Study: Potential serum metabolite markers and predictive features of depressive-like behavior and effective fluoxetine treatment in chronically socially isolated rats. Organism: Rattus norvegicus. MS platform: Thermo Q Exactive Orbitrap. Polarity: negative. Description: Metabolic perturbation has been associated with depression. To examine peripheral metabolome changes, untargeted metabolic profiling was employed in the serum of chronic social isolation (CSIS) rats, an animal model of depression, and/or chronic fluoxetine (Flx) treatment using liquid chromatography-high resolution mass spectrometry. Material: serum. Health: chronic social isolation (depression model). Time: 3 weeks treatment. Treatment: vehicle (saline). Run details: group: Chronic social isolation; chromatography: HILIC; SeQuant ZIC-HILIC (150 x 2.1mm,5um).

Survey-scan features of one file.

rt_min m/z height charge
8.63 162.895 5.0e4 -
8.63 163.062 5.0e4 -
8.63 345.104 4.9e4 -
8.63 433.236 4.8e4 -
8.63 144.068 4.2e4 -
8.63 161.010 4.2e4 -
8.63 144.031 4.1e4 -
8.63 265.148 3.9e4 -
8.63 120.014 3.9e4 -
8.63 181.061 3.9e4 -
8.63 292.140 3.7e4 -
8.63 187.098 3.0e4 -
8.63 102.029 2.5e4 -
8.63 191.020 2.4e4 -
8.63 191.057 2.4e4 -
8.63 245.947 2.1e4 -
8.63 173.046 2.0e4 -
8.63 88.005 2.0e4 -
8.63 172.099 1.6e4 -
8.63 362.875 1.5e4 -
8.63 82.946 1.4e4 -
8.68 86.000 2.0e5 -
8.68 225.025 1.7e5 -
8.68 116.037 6.0e4 -
8.68 89.003 5.1e4 -
8.68 187.943 4.4e4 -
8.68 201.023 3.0e4 -
8.68 115.005 2.4e4 -
8.68 135.972 2.2e4 -
8.68 89.007 2.1e4 -
8.68 89.042 1.9e4 -
8.68 117.930 1.7e4 -
8.73 146.940 1.3e5 -
8.73 263.063 1.0e5 -
8.73 245.060 8.8e4 -
8.73 66.010 8.4e4 -
8.73 96.010 4.3e4 -
8.73 93.010 3.7e4 -
8.73 293.049 3.3e4 -
8.73 243.968 2.7e4 -
